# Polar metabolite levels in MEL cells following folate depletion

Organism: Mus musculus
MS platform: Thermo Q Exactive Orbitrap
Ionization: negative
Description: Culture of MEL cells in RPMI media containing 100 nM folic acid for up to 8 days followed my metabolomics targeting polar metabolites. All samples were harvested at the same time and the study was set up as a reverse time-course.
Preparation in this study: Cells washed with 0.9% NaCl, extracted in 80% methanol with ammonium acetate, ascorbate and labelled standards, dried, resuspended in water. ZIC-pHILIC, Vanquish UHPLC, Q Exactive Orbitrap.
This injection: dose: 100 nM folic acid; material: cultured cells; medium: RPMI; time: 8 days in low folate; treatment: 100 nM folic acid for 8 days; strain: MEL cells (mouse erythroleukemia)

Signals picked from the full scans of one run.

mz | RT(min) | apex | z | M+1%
179.035 | 2.19 | 2.6e5 | - | -
183.103 | 2.19 | 1.9e5 | - | -
170.029 | 2.19 | 1.8e5 | - | -
152.535 | 2.19 | 1.7e5 | - | -
301.159 | 2.19 | 1.6e5 | - | -
501.667 | 2.19 | 1.6e5 | - | -
378.243 | 2.19 | 1.5e5 | - | -
216.071 | 2.19 | 1.4e5 | - | -
487.652 | 2.19 | 1.1e5 | - | -
514.675 | 2.19 | 1.1e5 | - | -
169.088 | 2.19 | 1.0e5 | - | -
135.046 | 2.19 | 9.6e4 | - | -
196.026 | 2.19 | 8.3e4 | - | -
344.538 | 2.19 | 7.9e4 | - | -
255.161 | 2.19 | 7.6e4 | - | -
229.156 | 2.19 | 6.9e4 | - | -
243.124 | 2.19 | 5.8e4 | - | -
167.072 | 2.19 | 4.3e4 | - | -
287.151 | 2.19 | 4.1e4 | - | -
215.094 | 2.21 | 4.1e5 | - | -
241.145 | 2.21 | 4.1e5 | - | -
232.925 | 2.21 | 4.0e5 | - | -
121.041 | 2.21 | 3.8e5 | - | -
123.057 | 2.21 | 3.4e5 | - | -
213.078 | 2.21 | 3.1e5 | - | -
137.036 | 2.21 | 2.9e5 | - | -
197.083 | 2.21 | 2.7e5 | - | -
227.094 | 2.21 | 2.5e5 | - | -
199.063 | 2.21 | 2.3e5 | - | -
130.059 | 2.21 | 2.2e5 | - | -
226.110 | 2.21 | 2.2e5 | - | -
151.052 | 2.21 | 2.1e5 | - | -
244.121 | 2.21 | 2.0e5 | - | -
381.125 | 2.21 | 2.0e5 | - | -
125.036 | 2.21 | 1.9e5 | - | -
231.089 | 2.21 | 1.8e5 | - | -
236.079 | 2.21 | 1.7e5 | - | -
149.061 | 2.21 | 1.7e5 | - | -
113.036 | 2.21 | 1.6e5 | - | -
127.052 | 2.21 | 1.5e5 | - | -
188.094 | 2.21 | 1.5e5 | - | -
214.146 | 2.21 | 1.5e5 | - | -
238.109 | 2.21 | 1.5e5 | - | -
206.047 | 2.21 | 1.5e5 | - | -
154.948 | 2.21 | 1.4e5 | - | -
229.109 | 2.21 | 1.4e5 | - | -
199.098 | 2.21 | 1.4e5 | - | -
143.036 | 2.21 | 1.3e5 | - | -
372.158 | 2.21 | 1.3e5 | - | -
261.135 | 2.21 | 1.2e5 | - | -
217.109 | 2.21 | 1.1e5 | - | -
243.089 | 2.21 | 1.1e5 | - | -
155.072 | 2.21 | 1.1e5 | - | -
112.041 | 2.21 | 9.7e4 | - | -
273.135 | 2.21 | 8.4e4 | - | -
281.152 | 2.21 | 8.2e4 | - | -
227.130 | 2.21 | 7.8e4 | - | -
170.083 | 2.23 | 6.1e4 | - | -
194.083 | 2.23 | 5.3e4 | - | -
125.900 | 2.23 | 3.6e4 | - | -
698.519 | 2.23 | 2.7e4 | - | -
228.016 | 2.26 | 5.2e4 | - | -
432.183 | 2.26 | 3.3e4 | - | -
811.540 | 2.26 | 2.8e4 | - | -
791.534 | 2.26 | 2.8e4 | - | -
152.036 | 2.26 | 2.7e4 | - | -
874.626 | 2.28 | 3.3e4 | - | -
701.538 | 2.28 | 2.6e4 | - | -
208.016 | 2.31 | 6.0e4 | - | -
120.973 | 2.31 | 4.4e4 | - | -
143.916 | 2.31 | 3.9e4 | - | -
780.546 | 2.31 | 3.0e4 | - | -
871.597 | 2.31 | 2.9e4 | - | -
225.162 | 2.31 | 2.5e4 | - | -
244.014 | 2.33 | 7.6e4 | - | -
197.050 | 2.33 | 5.8e4 | - | -
872.608 | 2.33 | 2.7e4 | - | -
873.678 | 2.36 | 6.7e4 | - | -
146.025 | 2.36 | 5.4e4 | - | -
871.662 | 2.36 | 3.0e4 | - | -
743.548 | 2.36 | 2.8e4 | - | -
91.178 | 2.36 | 2.8e4 | - | -
323.151 | 2.36 | 2.5e4 | - | -
185.112 | 2.36 | 2.4e4 | - | -
184.098 | 2.36 | 2.4e4 | - | -
193.109 | 2.38 | 6.1e4 | - | -
781.586 | 2.38 | 3.3e4 | - | -
105.056 | 2.38 | 3.2e4 | - | -
455.323 | 2.38 | 3.0e4 | - | -
166.015 | 2.40 | 3.3e4 | - | -
206.083 | 2.40 | 2.9e4 | - | -
199.008 | 2.43 | 1.3e5 | - | -
125.900 | 2.43 | 3.0e4 | - | -
203.003 | 2.45 | 1.7e5 | - | -
196.011 | 2.50 | 4.5e4 | - | -
113.061 | 2.50 | 4.3e4 | - | -
125.900 | 2.50 | 3.2e4 | - | -
151.041 | 2.53 | 2.3e5 | - | -
172.992 | 2.53 | 8.8e4 | - | -
179.012 | 2.53 | 8.5e4 | - | -
